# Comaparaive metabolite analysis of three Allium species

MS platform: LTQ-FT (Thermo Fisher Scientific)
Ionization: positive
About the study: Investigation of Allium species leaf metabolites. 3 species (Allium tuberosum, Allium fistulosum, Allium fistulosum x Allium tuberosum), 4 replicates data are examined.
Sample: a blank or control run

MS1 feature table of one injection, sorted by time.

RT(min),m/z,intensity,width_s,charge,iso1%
15.57,249.206,2.8e4,34,-,-
15.57,406.923,2.7e4,53,-,-
15.57,381.017,1.2e4,28,-,-
15.57,464.129,9.8e3,21,-,-
15.60,266.232,5.0e4,42,-,-
15.60,558.584,1.9e4,45,3,86
15.63,142.097,4.9e4,24,-,-
15.66,282.101,2.5e4,23,-,-
15.72,315.093,3.5e4,23,-,-
15.72,540.946,2.4e4,37,-,-
15.72,274.001,1.2e4,21,-,-
15.75,810.446,9.8e3,60,-,-
15.78,227.983,3.0e4,9,-,-
15.78,236.184,2.8e4,35,-,-
15.78,391.284,2.3e4,139,-,-
15.78,224.186,2.2e4,168,-,-
15.78,378.025,1.7e4,28,-,-
15.78,182.985,1.0e4,19,-,-
15.81,613.163,1.4e4,16,-,-
15.84,241.074,2.6e4,47,-,-
15.90,389.111,1.6e4,21,-,-
15.93,249.206,2.4e4,21,-,-
15.93,540.945,2.3e4,18,-,-
15.95,266.233,3.8e4,7,-,-
15.98,810.948,1.1e4,52,-,-
15.98,275.010,9.2e3,21,-,-
16.01,198.185,1.6e4,24,-,-
16.04,610.260,1.2e4,119,-,-
16.04,681.591,1.1e4,11,-,-
16.07,1103.697,1.2e4,28,-,-
16.07,613.164,1.1e4,16,-,-
16.13,236.184,2.6e4,21,-,-
16.13,274.002,1.1e4,23,-,-
16.19,613.932,1.7e4,54,-,-
16.19,199.988,1.4e4,26,-,-
16.24,308.002,1.4e4,36,-,-
16.24,558.583,1.4e4,8,-,-
16.24,267.236,1.3e4,12,-,-
16.27,232.980,1.7e4,13,-,-
16.27,1147.754,1.5e4,47,-,-
16.27,353.022,1.4e4,34,-,-
16.27,578.308,1.1e4,10,-,-
16.30,227.983,3.9e4,40,-,-
16.33,378.029,8.0e3,19,-,-
16.36,810.430,2.1e4,19,-,-
16.36,811.389,1.0e4,10,-,-
16.38,142.097,3.5e4,36,-,-
16.38,1495.672,1.6e4,19,-,-
16.38,810.447,1.1e4,24,-,-
16.38,609.238,6.0e3,21,-,-
16.41,275.009,1.1e4,10,-,-
16.41,382.028,8.2e3,8,-,-
16.44,419.441,1.6e4,10,-,-
16.44,818.411,1.4e4,80,-,-
16.44,223.533,1.3e4,15,-,-
16.44,1103.699,1.1e4,19,-,-
16.44,481.156,8.9e3,31,-,-
16.47,378.042,8.3e3,27,-,-
16.50,227.983,3.8e4,7,-,-
16.50,376.032,1.2e4,21,-,-
16.53,274.001,1.0e4,41,-,-
16.53,818.911,9.7e3,22,-,-
16.53,482.153,7.8e3,10,-,-
16.56,236.164,2.5e4,93,-,-
16.56,376.045,1.1e4,26,-,-
16.56,324.207,1.1e4,24,-,-
16.64,227.983,3.7e4,8,-,-
16.64,702.212,1.7e4,17,-,-
16.67,267.236,1.5e4,14,-,-
16.70,266.233,3.6e4,10,-,-
16.73,142.098,3.3e4,12,-,-
16.73,315.093,1.4e4,27,-,-
16.73,239.212,8.9e3,10,-,-
16.75,612.288,1.3e4,22,-,-
16.75,232.980,1.1e4,9,-,-
16.78,539.146,1.2e4,17,-,-
16.78,555.181,1.1e4,41,-,-
16.78,378.029,1.0e4,9,-,-
16.81,308.995,9.8e3,26,-,-
16.87,249.206,3.3e4,55,-,-
16.87,538.147,1.6e4,38,-,-
16.87,578.310,1.4e4,19,-,-
16.87,612.166,1.2e4,69,-,-
16.90,387.014,1.2e4,17,-,-
16.90,406.137,1.1e4,34,-,-
16.90,610.211,8.8e3,22,-,-
16.93,279.159,1.4e4,20,-,-
16.96,227.983,3.4e4,27,-,-
16.98,382.029,1.5e4,53,-,-
16.98,309.997,7.8e3,12,-,-
17.04,427.041,2.8e4,41,-,-
17.04,508.188,1.2e4,10,-,-
17.04,324.207,9.9e3,24,-,-
17.07,142.097,3.9e4,51,-,-
17.07,377.041,3.4e4,157,1,42
17.07,419.190,1.2e4,20,-,-
17.10,195.088,2.2e4,22,-,-
17.10,198.185,1.6e4,50,-,-
17.10,702.212,1.3e4,12,-,-
17.13,556.172,2.6e4,76,-,-
17.13,554.164,7.2e3,10,-,-
17.16,629.192,2.6e4,72,1,65
17.16,810.891,1.5e4,12,-,-
17.18,540.612,3.4e4,93,3,90
17.18,294.264,2.1e4,43,-,-
17.24,406.138,1.1e4,11,-,-
17.24,380.023,8.9e3,12,-,-
17.27,274.002,9.3e3,24,-,-
17.29,810.948,1.0e4,33,-,-
17.29,380.036,9.4e3,19,-,-
17.32,227.983,2.4e4,16,-,-
17.32,1147.753,1.4e4,16,-,-
17.32,267.236,1.1e4,11,-,-
17.32,555.181,8.2e3,39,-,-
17.35,614.267,1.3e4,15,-,-
17.35,224.016,7.5e3,13,-,-
17.37,324.069,1.4e4,100,-,-
17.37,308.269,1.2e4,43,-,-
17.40,266.232,4.9e4,13,-,-
17.45,818.911,1.5e4,36,-,-
17.48,142.097,3.5e4,21,-,-
17.48,613.164,7.3e3,8,-,-
17.51,359.741,1.4e4,13,-,-
17.51,378.029,1.4e4,130,-,-
17.54,195.088,2.4e4,23,-,-
17.54,308.995,1.1e4,16,-,-
17.56,142.098,3.3e4,18,-,-
17.56,306.995,1.1e4,34,-,-
17.56,353.022,1.0e4,24,-,-
17.59,812.417,1.9e4,35,-,-
17.62,702.212,1.6e4,42,-,-
17.62,481.156,9.5e3,13,-,-
17.64,236.164,2.2e4,75,-,-
17.64,539.626,2.0e4,30,-,-
17.64,223.015,1.3e4,51,-,-
17.67,279.159,1.2e4,8,-,-
17.67,568.190,1.0e4,18,-,-
17.72,308.269,1.3e4,30,-,-
17.72,610.303,8.0e3,36,-,-
17.75,294.264,1.7e4,10,-,-
17.75,215.848,1.3e4,20,-,-
17.78,266.233,4.5e4,12,1,24
17.78,538.147,1.8e4,47,-,-
17.78,526.965,1.4e4,46,-,-
17.78,387.014,1.2e4,31,-,-
17.78,406.138,8.6e3,8,-,-
17.81,389.111,9.8e3,20,-,-
17.81,274.001,8.7e3,8,-,-
17.83,427.041,3.5e4,44,-,-
17.83,227.983,2.5e4,8,-,-
17.83,612.166,1.3e4,28,-,-
17.83,142.098,9.8e3,13,-,-
17.86,266.232,4.5e4,18,-,-
17.86,190.071,1.0e4,18,-,-
17.89,359.748,1.8e4,36,-,-
17.89,1103.697,1.7e4,10,-,-
17.89,419.441,1.5e4,15,-,-
17.92,377.041,3.7e4,50,-,-
17.94,382.029,2.0e4,10,-,-
17.94,811.435,1.3e4,94,-,-
17.97,555.181,1.2e4,10,-,-
17.97,481.157,9.7e3,10,-,-
18.00,539.607,1.3e4,12,-,-
18.00,428.041,9.5e3,20,-,-
18.03,386.019,8.5e3,38,-,-
18.06,142.097,4.3e4,40,-,-
18.08,427.041,3.8e4,30,-,-
18.11,610.260,1.5e4,69,-,-
18.11,609.238,6.1e3,17,-,-
18.17,249.206,3.3e4,76,-,-
18.17,656.225,1.2e4,19,-,-
18.17,380.036,1.0e4,70,-,-
18.20,208.082,8.9e3,17,-,-
18.23,378.042,8.3e3,19,-,-
18.25,269.813,1.7e4,41,-,-
18.25,389.111,1.5e4,14,-,-
18.28,198.185,1.9e4,35,-,-
18.28,613.164,9.3e3,19,-,-
18.28,266.235,6.9e3,27,-,-
18.31,142.097,4.1e4,14,-,-
18.34,810.948,1.5e4,57,-,-
18.34,539.145,1.2e4,48,-,-
18.37,377.041,3.4e4,26,-,-
18.40,307.998,2.0e4,34,-,-
18.42,274.006,5.1e4,29,-,-
18.42,406.923,2.7e4,183,-,-
18.42,236.164,2.2e4,59,-,-
18.42,612.166,1.3e4,15,-,-
18.45,142.098,3.3e4,8,-,-
18.48,1147.090,1.4e4,15,-,-
18.48,267.236,1.3e4,24,-,-
18.48,324.069,1.3e4,17,-,-
18.48,811.451,6.6e3,17,-,-
18.54,302.020,4.3e4,125,-,-
18.54,610.293,2.1e4,45,-,-
18.54,305.003,1.1e4,28,-,-
18.54,810.344,1.1e4,19,-,-
18.54,224.008,9.2e3,18,-,-
18.54,376.045,9.1e3,54,-,-
18.57,208.082,1.6e4,64,-,-
